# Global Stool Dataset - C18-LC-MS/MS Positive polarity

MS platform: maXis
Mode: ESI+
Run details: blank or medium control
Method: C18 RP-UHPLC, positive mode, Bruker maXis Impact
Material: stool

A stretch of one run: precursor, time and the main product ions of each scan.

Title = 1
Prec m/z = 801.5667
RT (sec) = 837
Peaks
ion at 117.0923, 63 | ion at 175.1295, 63 | ion at 371.2414, 55 | ion at 389.2471, 62 | ion at 438.2860, 57 | ion at 438.7787, 100 | ion at 447.2863, 58 | ion at 467.3116, 64
ion at 496.3263, 65 | ion at 554.3658, 87

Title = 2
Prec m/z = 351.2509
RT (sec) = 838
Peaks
ion at 158.1497, 50 | ion at 187.0622, 45 | ion at 205.1223, 44 | ion at 219.0972, 48 | ion at 231.1693, 45 | ion at 284.2935, 100 | ion at 294.2438, 57 | ion at 333.1492, 52
ion at 336.0940, 44 | ion at 349.1885, 67

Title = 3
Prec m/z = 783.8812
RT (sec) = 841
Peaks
ion at 115.0765, 21 | ion at 117.0911, 21 | ion at 157.1191, 21 | ion at 186.1200, 22 | ion at 438.2838, 27 | ion at 467.2986, 25 | ion at 467.8159, 25 | ion at 496.8404, 21
ion at 525.3571, 22 | ion at 783.8712, 100

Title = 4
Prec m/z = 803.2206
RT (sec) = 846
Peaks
ion at 157.1245, 16 | ion at 186.1213, 19 | ion at 389.2417, 14 | ion at 438.2773, 14 | ion at 496.3329, 16 | ion at 496.8225, 15 | ion at 554.3768, 22 | ion at 621.3950, 13
ion at 737.4985, 15 | ion at 803.2163, 100

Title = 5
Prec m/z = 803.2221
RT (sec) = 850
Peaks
ion at 117.0916, 11 | ion at 313.1983, 13 | ion at 380.2509, 14 | ion at 438.2858, 15 | ion at 467.3109, 18 | ion at 496.3250, 11 | ion at 525.3508, 15 | ion at 554.3598, 12
ion at 563.3734, 12 | ion at 803.2200, 100

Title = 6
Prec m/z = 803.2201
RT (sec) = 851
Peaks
ion at 186.1200, 17 | ion at 233.1772, 15 | ion at 351.2221, 14 | ion at 389.2520, 15 | ion at 438.7875, 14 | ion at 467.3081, 17 | ion at 496.8364, 18 | ion at 525.3462, 19
ion at 525.8566, 16 | ion at 803.2208, 100

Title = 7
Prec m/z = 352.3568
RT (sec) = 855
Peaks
ion at 142.1222, 6 | ion at 172.0798, 6 | ion at 173.0224, 7 | ion at 181.9406, 6 | ion at 217.7841, 7 | ion at 280.2872, 7 | ion at 284.2947, 11 | ion at 333.1453, 10
ion at 337.2979, 6 | ion at 352.3561, 100

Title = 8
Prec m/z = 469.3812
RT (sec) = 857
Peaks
ion at 115.0743, 12 | ion at 128.9833, 12 | ion at 160.1231, 10 | ion at 186.1064, 11 | ion at 201.0912, 10 | ion at 211.1211, 14 | ion at 328.0635, 13 | ion at 361.7918, 11
ion at 454.4048, 16 | ion at 469.3828, 100

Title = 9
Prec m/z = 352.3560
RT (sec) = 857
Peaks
ion at 76.9804, 10 | ion at 112.0832, 10 | ion at 139.0793, 12 | ion at 156.1364, 13 | ion at 188.1021, 10 | ion at 215.8201, 15 | ion at 284.3013, 16 | ion at 315.1599, 10
ion at 333.1480, 24 | ion at 352.3566, 100

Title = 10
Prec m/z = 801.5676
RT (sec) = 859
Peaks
ion at 175.1318, 56 | ion at 233.1743, 52 | ion at 244.1610, 47 | ion at 409.2673, 50 | ion at 438.2937, 56 | ion at 467.8059, 62 | ion at 496.3245, 100 | ion at 505.3319, 67
ion at 525.3484, 69 | ion at 583.3729, 55

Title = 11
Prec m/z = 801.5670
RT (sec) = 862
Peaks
ion at 157.1000, 37 | ion at 409.2653, 36 | ion at 438.2828, 52 | ion at 467.3138, 100 | ion at 467.8254, 42 | ion at 525.3467, 58 | ion at 525.8461, 52 | ion at 621.4174, 44
ion at 737.4985, 51 | ion at 795.5461, 58

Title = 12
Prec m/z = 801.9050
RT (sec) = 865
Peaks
ion at 117.0928, 70 | ion at 215.1427, 78 | ion at 409.7701, 75 | ion at 438.2860, 82 | ion at 438.7978, 69 | ion at 467.3067, 100 | ion at 496.3351, 74 | ion at 525.3513, 84
ion at 554.3715, 75 | ion at 796.5396, 64

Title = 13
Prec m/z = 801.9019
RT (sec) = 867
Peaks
ion at 389.2502, 93 | ion at 409.2632, 84 | ion at 447.2952, 99 | ion at 467.3084, 80 | ion at 467.8171, 94 | ion at 496.3295, 100 | ion at 525.3507, 89 | ion at 554.3663, 75
ion at 679.4630, 94 | ion at 737.4952, 96

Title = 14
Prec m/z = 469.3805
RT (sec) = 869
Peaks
ion at 107.0855, 58 | ion at 162.0607, 63 | ion at 211.0345, 65 | ion at 284.8144, 100 | ion at 325.1430, 63 | ion at 343.2302, 86 | ion at 344.2105, 64 | ion at 412.4024, 66
ion at 421.2289, 68 | ion at 467.4153, 90

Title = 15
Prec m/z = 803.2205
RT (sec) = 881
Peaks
ion at 313.1936, 7 | ion at 351.2248, 6 | ion at 409.2643, 11 | ion at 438.2889, 8 | ion at 438.7730, 7 | ion at 439.2842, 6 | ion at 467.3085, 12 | ion at 496.3315, 14
ion at 525.3439, 11 | ion at 803.2197, 100

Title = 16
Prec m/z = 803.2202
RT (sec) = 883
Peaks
ion at 215.1475, 9 | ion at 389.2539, 8 | ion at 438.2889, 15 | ion at 438.8031, 10 | ion at 447.2952, 8 | ion at 467.3097, 16 | ion at 496.3308, 8 | ion at 554.3630, 10
ion at 612.9161, 15 | ion at 803.2231, 100

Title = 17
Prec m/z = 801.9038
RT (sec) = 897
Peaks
ion at 438.7920, 70 | ion at 447.2978, 87 | ion at 467.3076, 100 | ion at 467.7941, 64 | ion at 467.8255, 64 | ion at 496.8412, 96 | ion at 526.3605, 77 | ion at 563.3784, 60
ion at 583.3794, 70 | ion at 737.5045, 58

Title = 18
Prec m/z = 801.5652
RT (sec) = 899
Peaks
ion at 159.1393, 63 | ion at 389.2517, 60 | ion at 438.7907, 80 | ion at 467.3075, 99 | ion at 525.8531, 68 | ion at 554.3612, 100 | ion at 583.4020, 62 | ion at 612.9016, 77
ion at 699.4876, 73 | ion at 737.4901, 65

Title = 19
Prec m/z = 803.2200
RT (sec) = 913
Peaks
ion at 117.0933, 13 | ion at 447.2935, 14 | ion at 467.2991, 19 | ion at 467.8198, 13 | ion at 496.3388, 12 | ion at 612.9053, 12 | ion at 641.4583, 13 | ion at 680.4581, 12
ion at 795.5488, 12 | ion at 803.2185, 100

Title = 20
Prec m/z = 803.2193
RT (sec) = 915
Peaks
ion at 157.1078, 11 | ion at 351.2209, 13 | ion at 447.2960, 12 | ion at 467.3067, 18 | ion at 467.8140, 21 | ion at 496.3302, 12 | ion at 525.8610, 14 | ion at 554.8684, 12
ion at 679.4421, 13 | ion at 803.2222, 100

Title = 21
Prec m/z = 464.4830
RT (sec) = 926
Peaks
ion at 156.0716, 9 | ion at 163.0032, 11 | ion at 213.0081, 9 | ion at 215.0933, 9 | ion at 294.2706, 10 | ion at 310.3438, 8 | ion at 336.0898, 9 | ion at 380.4538, 9
ion at 415.2688, 9 | ion at 464.4821, 100

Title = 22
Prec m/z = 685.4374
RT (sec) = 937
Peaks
ion at 191.0334, 6 | ion at 213.0463, 6 | ion at 383.0724, 7 | ion at 496.2621, 7 | ion at 507.3459, 6 | ion at 552.3306, 6 | ion at 611.4471, 6 | ion at 628.1583, 6
ion at 683.4630, 6 | ion at 685.4354, 100

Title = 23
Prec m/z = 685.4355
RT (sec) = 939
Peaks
ion at 216.1882, 7 | ion at 416.1083, 7 | ion at 467.3344, 6 | ion at 503.3239, 7 | ion at 518.4555, 6 | ion at 543.8838, 6 | ion at 553.3583, 6 | ion at 618.5153, 6
ion at 683.1248, 6 | ion at 685.4363, 100

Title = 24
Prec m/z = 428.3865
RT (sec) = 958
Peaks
ion at 90.9811, 10 | ion at 140.0699, 12 | ion at 158.9853, 13 | ion at 233.1250, 9 | ion at 283.0684, 8 | ion at 305.7101, 8 | ion at 343.2255, 9 | ion at 363.1796, 10
ion at 426.3673, 14 | ion at 428.3851, 100

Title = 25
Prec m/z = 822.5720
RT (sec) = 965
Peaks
ion at 186.1169, 7 | ion at 389.2447, 5 | ion at 467.8151, 7 | ion at 496.3488, 7 | ion at 525.3591, 9 | ion at 583.4023, 5 | ion at 583.9077, 7 | ion at 612.4177, 8
ion at 795.5472, 6 | ion at 822.5718, 100

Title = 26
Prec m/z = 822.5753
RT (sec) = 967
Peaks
ion at 186.1241, 8 | ion at 342.2158, 6 | ion at 389.2632, 6 | ion at 409.7834, 7 | ion at 438.2967, 6 | ion at 467.3104, 9 | ion at 496.8443, 6 | ion at 525.3479, 6
ion at 583.3964, 6 | ion at 822.5744, 100

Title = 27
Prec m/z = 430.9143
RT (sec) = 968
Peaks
ion at 90.9782, 13 | ion at 91.9816, 8 | ion at 158.9638, 100 | ion at 161.2018, 7 | ion at 226.9493, 35 | ion at 227.0239, 8 | ion at 294.9491, 11 | ion at 311.2958, 8
ion at 340.3608, 8 | ion at 391.2825, 8

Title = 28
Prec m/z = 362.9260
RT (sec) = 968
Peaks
ion at 79.0221, 14 | ion at 90.9772, 17 | ion at 137.1081, 12 | ion at 158.9639, 100 | ion at 170.1144, 14 | ion at 226.9493, 68 | ion at 297.9832, 12 | ion at 305.1697, 19
ion at 360.3459, 12 | ion at 361.1507, 15

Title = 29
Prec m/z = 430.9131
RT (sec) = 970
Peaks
ion at 90.9767, 18 | ion at 158.9637, 100 | ion at 191.9960, 6 | ion at 226.9497, 96 | ion at 238.9432, 8 | ion at 254.9561, 7 | ion at 271.0922, 6 | ion at 294.9407, 12
ion at 321.0768, 6 | ion at 428.7333, 7

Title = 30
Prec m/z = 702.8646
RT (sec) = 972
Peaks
ion at 90.9768, 2 | ion at 158.9646, 28 | ion at 226.9511, 100 | ion at 227.9527, 4 | ion at 228.9576, 3 | ion at 294.9408, 5 | ion at 295.9516, 2 | ion at 362.9261, 11
ion at 364.9328, 2 | ion at 430.9117, 8

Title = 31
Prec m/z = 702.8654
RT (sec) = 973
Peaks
ion at 90.9766, 4 | ion at 158.9652, 34 | ion at 226.9510, 100 | ion at 227.9542, 6 | ion at 228.9551, 2 | ion at 294.9382, 5 | ion at 362.9275, 16 | ion at 363.9343, 2
ion at 430.9138, 9 | ion at 431.9207, 3
